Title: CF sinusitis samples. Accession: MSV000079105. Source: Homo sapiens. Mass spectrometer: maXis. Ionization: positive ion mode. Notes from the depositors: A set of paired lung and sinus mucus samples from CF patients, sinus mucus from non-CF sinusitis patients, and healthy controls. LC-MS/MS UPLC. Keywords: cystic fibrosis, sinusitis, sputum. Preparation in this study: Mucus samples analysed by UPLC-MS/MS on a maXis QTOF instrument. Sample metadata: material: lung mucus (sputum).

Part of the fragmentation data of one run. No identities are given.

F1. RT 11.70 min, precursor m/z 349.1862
m/z | RA
349.1854 | 100
168.1746 | 48
241.0786 | 40
164.1444 | 38
321.1730 | 29
240.0507 | 26
347.6855 | 12
261.3188 | 5

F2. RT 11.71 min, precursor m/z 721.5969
m/z | RA
721.6022 | 100
226.9562 | 87
158.9682 | 43
685.4501 | 43
135.0049 | 30
477.0151 | 24
276.9332 | 23
330.1227 | 23
200.9635 | 23
311.9139 | 20
448.9480 | 20
243.9588 | 20
418.8879 | 20
541.8925 | 20

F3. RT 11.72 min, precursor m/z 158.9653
m/z | RA
146.0873 | 100
147.0872 | 32
145.0907 | 30
121.0900 | 28
118.0541 | 22

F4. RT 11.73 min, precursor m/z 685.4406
m/z | RA
685.4405 | 100
619.5310 | 88
226.9525 | 35
336.9266 | 30
158.9664 | 27
619.4781 | 24
397.1612 | 21
297.1064 | 20
208.9467 | 18
200.9635 | 17
394.8878 | 17
488.8498 | 17
369.2018 | 16
304.9689 | 15

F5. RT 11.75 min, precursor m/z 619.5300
m/z | RA
619.5310 | 100
226.9531 | 17
404.9117 | 11
251.1346 | 10
150.1296 | 10
200.9551 | 10
201.0172 | 10
584.3807 | 10
528.8379 | 9
281.1353 | 9
363.2148 | 9
482.5251 | 9
353.1583 | 8
247.1983 | 8

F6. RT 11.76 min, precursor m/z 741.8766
m/z | RA
265.9613 | 100
336.9330 | 86
226.9508 | 66
200.9556 | 39
620.5149 | 25
198.0821 | 25
294.9467 | 23
362.9290 | 23
270.9824 | 23
381.2931 | 23
404.9196 | 23
150.1320 | 22
352.9189 | 22
264.9288 | 21

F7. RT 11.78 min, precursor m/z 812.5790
m/z | RA
150.1290 | 100
226.9526 | 23
151.1315 | 19
158.9666 | 19
404.9164 | 15
470.9330 | 14
401.9433 | 14
265.9624 | 13
336.9313 | 13
474.9351 | 12
184.0769 | 12
406.9218 | 10
243.9423 | 9
389.3036 | 8

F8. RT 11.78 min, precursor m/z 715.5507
m/z | RA
647.5636 | 100
648.5661 | 37
649.5714 | 31
226.9520 | 22
712.5610 | 20
404.9148 | 18
502.8848 | 15
362.9348 | 14
521.8495 | 13
276.9597 | 13
398.9162 | 13
502.9830 | 13
243.9454 | 13
443.9145 | 13

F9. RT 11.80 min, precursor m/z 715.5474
m/z | RA
648.5642 | 100
647.5605 | 91
226.9521 | 57
378.9011 | 40
158.9721 | 27
341.3209 | 24
398.8923 | 24
265.9640 | 23
216.9533 | 22
712.6938 | 21
341.1702 | 21
336.9333 | 20
434.8910 | 20
455.8435 | 20

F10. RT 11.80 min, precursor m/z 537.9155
m/z | RA
200.9517 | 100
129.9855 | 93
265.9633 | 50
378.8897 | 32
366.8995 | 27
200.9760 | 26
226.9539 | 26
420.8902 | 25
469.3352 | 25
492.5442 | 24
183.0621 | 23
240.9148 | 23
282.3168 | 22
520.5365 | 22

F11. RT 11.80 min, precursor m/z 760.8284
m/z | RA
226.9528 | 100
352.8988 | 66
200.9537 | 42
184.0735 | 39
381.2992 | 37
270.9809 | 33
621.5663 | 29
488.8965 | 28
294.9349 | 26
421.9130 | 26
273.9342 | 26
160.0396 | 23
265.9818 | 23
434.8993 | 23

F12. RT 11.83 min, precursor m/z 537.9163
m/z | RA
129.9885 | 100
200.9564 | 93
197.9812 | 37
254.2876 | 32
104.9932 | 28
226.9524 | 26
420.8617 | 26
334.2505 | 25
536.3196 | 25
242.9424 | 24
441.3018 | 23
231.9307 | 22
282.3183 | 22
158.9728 | 21

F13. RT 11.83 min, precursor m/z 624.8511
m/z | RA
226.9510 | 100
216.9229 | 85
218.9205 | 61
162.9405 | 51
205.0496 | 34
472.8990 | 33
164.9511 | 33
230.9444 | 33
315.2549 | 31
200.9580 | 31
522.5864 | 29
591.4937 | 29
327.1606 | 28
217.9247 | 28

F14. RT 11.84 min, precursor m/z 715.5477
m/z | RA
226.9539 | 100
648.5639 | 85
647.5641 | 68
200.9523 | 29
158.9654 | 25
196.0733 | 24
216.9299 | 22
375.9583 | 20
713.5016 | 20
666.8753 | 20
317.9130 | 19
303.2232 | 18
701.4377 | 18
713.4219 | 18

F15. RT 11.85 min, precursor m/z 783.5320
m/z | RA
226.9521 | 100
647.5651 | 97
430.9208 | 50
184.0706 | 46
649.5762 | 36
648.5639 | 35
379.9092 | 33
354.9108 | 29
663.4774 | 27
158.9616 | 26
122.0995 | 26
619.5337 | 26
157.0875 | 24
602.8424 | 24

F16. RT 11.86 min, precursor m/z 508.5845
m/z | RA
508.5840 | 100
158.9664 | 5
135.0072 | 3
338.2247 | 3
443.3361 | 3
140.9589 | 3
256.3081 | 3
239.0188 | 2
461.3072 | 2
231.0586 | 2
129.9858 | 2
228.2326 | 2
398.8883 | 2
162.9405 | 2

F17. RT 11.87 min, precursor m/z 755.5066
m/z | RA
226.9516 | 100
619.5270 | 81
620.5143 | 71
158.9658 | 57
711.3830 | 44
422.3409 | 41
556.8566 | 41
336.9302 | 40
753.7925 | 39
129.9885 | 37
327.1354 | 37
242.9298 | 35
259.1324 | 35
367.9295 | 35

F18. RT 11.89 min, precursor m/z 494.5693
m/z | RA
494.5707 | 100
307.1485 | 26
428.3129 | 15
135.0025 | 14
162.0475 | 14
225.9174 | 13
353.1134 | 13
269.1396 | 13
191.0204 | 12
137.0591 | 12
330.8997 | 12
475.2259 | 12
158.9689 | 12
150.1272 | 11

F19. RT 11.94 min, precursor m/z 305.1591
m/z | RA
305.1568 | 100
274.1450 | 36
284.0259 | 34
212.2331 | 31
91.0609 | 27
235.0936 | 20
263.1590 | 19
269.2343 | 10
245.9264 | 4

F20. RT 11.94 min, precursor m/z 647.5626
m/z | RA
647.5657 | 100
200.9563 | 33
226.9554 | 19
282.3199 | 18
239.9682 | 15
300.1674 | 13
341.3098 | 13
645.4727 | 13
611.4363 | 12
242.9210 | 12
255.9514 | 12
129.9881 | 12
228.9579 | 12
442.2974 | 12

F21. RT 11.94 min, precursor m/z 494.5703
m/z | RA
494.5746 | 100
452.4905 | 28
226.9580 | 18
159.9666 | 16
224.9165 | 15
295.2706 | 15
349.1826 | 14
128.1431 | 13
231.0616 | 12
270.3260 | 12
492.5486 | 12
254.2898 | 11
282.3212 | 11
420.8535 | 11

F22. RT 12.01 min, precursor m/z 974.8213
m/z | RA
430.9205 | 100
498.9076 | 63
702.8631 | 43
566.8935 | 43
362.9249 | 42
634.8882 | 31
226.9523 | 30
757.7701 | 19
273.1245 | 17
838.8406 | 17
381.3148 | 16
294.9355 | 16
364.9344 | 16
636.8773 | 16

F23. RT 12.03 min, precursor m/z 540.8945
m/z | RA
200.9543 | 100
158.9670 | 30
197.9706 | 19
265.9656 | 17
268.9437 | 17
226.9537 | 17
230.9316 | 16
135.0034 | 15
311.2850 | 14
129.9856 | 14
536.4302 | 14
282.2737 | 13
136.0034 | 13
293.1745 | 13

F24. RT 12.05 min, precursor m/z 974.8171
m/z | RA
430.9184 | 100
226.9553 | 42
566.8945 | 42
498.9096 | 34
702.8625 | 21
634.8912 | 16
770.8521 | 15
765.3438 | 13
363.9283 | 12
353.2592 | 11
423.0406 | 11
709.8171 | 11
567.8814 | 10
216.9387 | 10

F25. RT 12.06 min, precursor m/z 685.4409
m/z | RA
685.4385 | 100
226.9536 | 65
294.9424 | 48
366.9075 | 40
683.4254 | 35
278.9373 | 29
336.9156 | 28
447.9280 | 28
483.2161 | 26
420.8739 | 26
200.9466 | 25
265.9753 | 25
434.8894 | 25
523.8246 | 25

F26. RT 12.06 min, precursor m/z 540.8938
m/z | RA
200.9536 | 100
135.0039 | 41
270.9863 | 38
129.9907 | 34
226.9558 | 32
158.9671 | 21
371.1968 | 19
282.2711 | 18
265.9620 | 18
282.3080 | 18
538.5930 | 18
254.2827 | 17
227.0196 | 17
106.9497 | 17

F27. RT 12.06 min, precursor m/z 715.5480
m/z | RA
647.5679 | 100
648.5703 | 58
226.9496 | 57
430.9131 | 40
649.5594 | 38
158.9623 | 32
378.9207 | 31
444.9131 | 25
354.9070 | 25
517.5439 | 23
560.8416 | 23
602.8464 | 23
308.9754 | 22
539.3196 | 22

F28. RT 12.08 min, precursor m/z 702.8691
m/z | RA
226.9534 | 100
362.9301 | 40
158.9631 | 14
294.9395 | 10
227.9556 | 9
430.9184 | 7
363.9283 | 5
228.9656 | 4
295.9583 | 4
147.9696 | 4
223.1411 | 4

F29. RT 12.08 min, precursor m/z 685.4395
m/z | RA
685.4436 | 100
226.9533 | 45
336.9375 | 38
150.1269 | 33
153.0553 | 26
541.8971 | 25
366.9046 | 24
136.1148 | 23
538.3448 | 23
619.5585 | 22
206.9377 | 21
343.2281 | 21
682.3879 | 21
200.9664 | 20

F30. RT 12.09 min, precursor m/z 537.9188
m/z | RA
200.9543 | 100
226.9553 | 29
129.9897 | 26
158.9648 | 22
336.9375 | 18
197.9773 | 15
198.9626 | 15
278.2895 | 15
179.0639 | 15
284.3211 | 14
333.1599 | 14
378.9207 | 14
255.2895 | 14
467.2636 | 14

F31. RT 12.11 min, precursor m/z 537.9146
m/z | RA
200.9527 | 100
129.9881 | 72
265.9642 | 46
282.3188 | 42
158.9604 | 31
254.2834 | 28
282.2743 | 27
226.9507 | 27
329.2410 | 25
139.0749 | 22
132.9661 | 22
157.0775 | 22
319.1148 | 20
479.5744 | 19

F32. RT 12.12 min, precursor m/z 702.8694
m/z | RA
226.9530 | 100
362.9305 | 31
158.9646 | 22
294.9410 | 16
430.9199 | 8
227.9570 | 6
363.9305 | 5

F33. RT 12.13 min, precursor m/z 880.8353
m/z | RA
226.9500 | 100
430.9169 | 51
608.8865 | 30
472.9056 | 30
744.8743 | 29
218.1098 | 24
135.0092 | 24
680.8500 | 23
498.9043 | 21
542.9261 | 19
813.3353 | 19
216.9211 | 17
158.9675 | 17
878.5692 | 17

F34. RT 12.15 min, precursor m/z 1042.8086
m/z | RA
498.9077 | 100
566.8975 | 86
226.9572 | 80
702.8627 | 69
634.8715 | 67
362.9240 | 39
158.9630 | 38
430.9174 | 37
770.8710 | 35
135.0025 | 26
324.9541 | 24
294.9350 | 24
431.9203 | 23
744.8852 | 23

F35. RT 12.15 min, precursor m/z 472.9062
m/z | RA
200.9537 | 100
471.3356 | 40
135.0023 | 39
226.9463 | 32
107.9689 | 25
369.2286 | 24
129.9865 | 23
142.9388 | 22
150.1296 | 20
204.0591 | 20
222.1848 | 19
417.8864 | 19
242.9331 | 18
385.0743 | 18

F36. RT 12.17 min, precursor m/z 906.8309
m/z | RA
430.9165 | 100
498.9047 | 73
226.9521 | 72
362.9302 | 56
431.9228 | 21
634.8804 | 20
499.9078 | 20
336.9229 | 18
566.8927 | 17
294.9449 | 16
702.8880 | 16
135.0098 | 15
567.9241 | 15
281.9401 | 14

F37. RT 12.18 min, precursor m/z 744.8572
m/z | RA
336.9302 | 100
226.9522 | 94
200.9540 | 83
270.9799 | 61
265.9651 | 53
158.9641 | 51
472.8996 | 37
711.4883 | 28
404.9199 | 26
268.9398 | 25
362.9223 | 25
311.9912 | 25
509.8352 | 24
537.9124 | 23

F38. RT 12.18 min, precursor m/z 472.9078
m/z | RA
279.2731 | 100
135.0028 | 64
200.9557 | 61
158.9671 | 45
90.9793 | 41
433.1165 | 38
197.9813 | 36
288.8966 | 35
287.0863 | 34
270.9875 | 33
162.0298 | 32
380.1769 | 30
172.1152 | 29
335.1681 | 29

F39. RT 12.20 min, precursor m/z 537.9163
m/z | RA
200.9542 | 100
129.9895 | 94
158.9637 | 45
254.2825 | 44
226.9536 | 38
265.9662 | 36
285.1405 | 22
221.9719 | 20
301.2096 | 20
536.3128 | 20
244.9847 | 20
371.1661 | 19
197.9748 | 18
283.2885 | 18

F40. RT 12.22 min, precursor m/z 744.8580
m/z | RA
226.9527 | 100
472.9105 | 55
540.8958 | 43
542.9365 | 33
537.9252 | 32
474.9399 | 32
336.9375 | 30
401.9456 | 25
404.9179 | 24
608.8691 | 22
344.8857 | 17
498.9072 | 15
643.8171 | 15
471.9313 | 14

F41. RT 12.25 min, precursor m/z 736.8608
m/z | RA
226.9538 | 100
430.9184 | 69
265.9632 | 33
362.9339 | 30
566.9019 | 28
464.8834 | 26
158.9660 | 25
130.9930 | 24
355.0233 | 22
474.9093 | 20
338.9718 | 20
462.9073 | 20
700.7843 | 19
294.9424 | 18

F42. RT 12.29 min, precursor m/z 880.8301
m/z | RA
401.9445 | 100
472.9088 | 95
430.9155 | 81
294.9389 | 77
226.9538 | 67
404.9203 | 64
336.9296 | 63
540.8915 | 61
469.9276 | 55
184.0787 | 55
129.9904 | 53
608.8679 | 52
474.9381 | 51
245.0003 | 45

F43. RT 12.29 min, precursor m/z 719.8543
m/z | RA
242.9318 | 100
226.9521 | 98
362.9313 | 62
243.9454 | 61
228.9518 | 55
158.9660 | 52
443.9381 | 52
430.9190 | 50
431.9369 | 48
378.9103 | 47
378.9333 | 46
265.9613 | 43
368.8959 | 43
135.0049 | 41

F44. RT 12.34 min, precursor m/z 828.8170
m/z | RA
226.9551 | 100
362.9212 | 63
354.8906 | 53
158.9637 | 45
422.8974 | 45
430.9153 | 42
164.1520 | 41
336.9231 | 38
352.9089 | 36
398.4155 | 36
216.9269 | 35
265.9656 | 34
284.9087 | 34
733.8888 | 33

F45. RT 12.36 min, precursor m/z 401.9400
m/z | RA
129.9869 | 100
283.2626 | 51
378.0612 | 29
158.9588 | 27
242.0591 | 21
400.3405 | 16
271.1152 | 15
343.2134 | 13
136.1148 | 10

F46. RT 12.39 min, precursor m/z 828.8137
m/z | RA
226.9524 | 100
556.8681 | 52
558.8685 | 46
430.9110 | 43
174.1368 | 42
488.8891 | 33
503.8761 | 33
164.1461 | 32
702.8669 | 32
430.9612 | 31
735.3021 | 31
150.1320 | 30
389.3076 | 29
608.8669 | 29

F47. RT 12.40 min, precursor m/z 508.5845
m/z | RA
508.5805 | 100
464.5258 | 9
506.3519 | 5
230.9195 | 5
162.9354 | 5
492.5221 | 5
360.1982 | 5
135.0072 | 5
268.3076 | 5
461.1961 | 4
158.9645 | 4
256.8947 | 4
296.3522 | 4
420.8566 | 4

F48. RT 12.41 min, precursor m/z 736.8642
m/z | RA
430.9212 | 100
226.9510 | 87
362.9331 | 54
158.9654 | 39
242.9362 | 34
474.9627 | 33
464.9025 | 30
469.9433 | 30
421.2537 | 29
735.3560 | 29
229.1024 | 27
599.8580 | 26
159.0392 | 24
603.3043 | 24

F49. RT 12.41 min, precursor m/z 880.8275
m/z | RA
226.9526 | 100
474.9485 | 95
472.9052 | 93
336.9284 | 80
469.9127 | 79
265.9583 | 74
498.8972 | 59
294.9377 | 55
401.9387 | 52
430.9180 | 52
270.9786 | 51
540.8834 | 50
362.9278 | 41
404.9223 | 37

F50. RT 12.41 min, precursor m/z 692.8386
m/z | RA
226.9525 | 100
216.9221 | 29
352.9052 | 28
200.9502 | 23
336.9218 | 22
525.9539 | 17
198.9542 | 15
367.8989 | 15
658.7593 | 15
129.9855 | 15
120.9849 | 15
556.8425 | 14
354.8944 | 13
406.9645 | 13

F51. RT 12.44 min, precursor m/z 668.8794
m/z | RA
226.9518 | 100
158.9653 | 64
265.9611 | 41
136.1101 | 38
329.2518 | 34
311.2964 | 22
122.0951 | 21
420.8739 | 21
258.9082 | 20
430.9155 | 20
663.7850 | 20
216.9240 | 19
150.1296 | 19
609.8036 | 19

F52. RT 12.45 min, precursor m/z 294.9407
m/z | RA
90.9760 | 100
158.9657 | 50
275.1576 | 44
151.1213 | 38
248.1097 | 35
251.1503 | 32
165.0150 | 26
259.2285 | 5

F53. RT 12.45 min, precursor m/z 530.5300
m/z | RA
530.5330 | 100
226.9510 | 93
200.9607 | 88
322.0760 | 45
528.5084 | 43
191.0286 | 41
193.1249 | 41
136.0034 | 40
158.9638 | 40
189.0801 | 40
528.4581 | 40
294.9424 | 39
283.0775 | 37
227.9634 | 35

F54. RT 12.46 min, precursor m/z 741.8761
m/z | RA
265.9650 | 100
226.9539 | 75
200.9526 | 66
336.9259 | 56
404.9117 | 42
381.2914 | 37
670.6159 | 35
498.8983 | 35
530.8214 | 26
249.9375 | 25
362.9298 | 24
294.9492 | 23
135.0072 | 22
400.1494 | 21

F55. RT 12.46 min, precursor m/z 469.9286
m/z | RA
129.9895 | 100
158.9630 | 63
197.9729 | 58
200.9533 | 55
265.9569 | 54
239.9643 | 41
116.0517 | 33
467.5046 | 32
156.1386 | 31
386.1803 | 30
132.9661 | 29
222.1166 | 25
146.9835 | 25
267.1288 | 23

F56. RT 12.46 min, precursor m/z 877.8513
m/z | RA
226.9534 | 100
362.9285 | 59
472.8984 | 53
401.9473 | 49
294.9370 | 37
634.8799 | 37
336.9343 | 36
430.9136 | 33
404.9120 | 33
469.9121 | 32
244.9847 | 29
375.9495 | 27
540.8873 | 26
605.9070 | 25

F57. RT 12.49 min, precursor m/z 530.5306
m/z | RA
530.5310 | 100
226.9500 | 39
158.9632 | 38
431.1265 | 19
329.2443 | 15
192.9534 | 15
329.1723 | 15
149.0221 | 15
190.9323 | 14
311.2183 | 14
200.9523 | 14
326.8979 | 13
395.2874 | 13
159.9742 | 13

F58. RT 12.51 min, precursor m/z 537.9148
m/z | RA
200.9545 | 100
226.9498 | 55
158.9696 | 52
265.9659 | 36
535.3337 | 36
478.5594 | 26
128.9555 | 24
197.9797 | 24
242.9300 | 24
311.1341 | 24
282.3212 | 23
141.9649 | 23
235.1210 | 23
135.0072 | 22

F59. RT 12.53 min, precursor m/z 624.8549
m/z | RA
226.9542 | 100
218.9159 | 39
216.9226 | 36
510.5680 | 27
150.1324 | 25
341.9058 | 25
279.1866 | 25
494.5780 | 25
135.0095 | 24
622.0151 | 24
366.9529 | 24
522.6409 | 24
158.9668 | 22
402.8611 | 21

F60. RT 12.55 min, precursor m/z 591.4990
m/z | RA
591.4953 | 100
158.9689 | 25
589.3937 | 16
226.9528 | 15
537.6801 | 15
366.9040 | 15
298.9239 | 15
327.1390 | 15
262.1140 | 14
434.9001 | 14
254.2857 | 14
475.3865 | 14
589.4964 | 14
589.5447 | 13
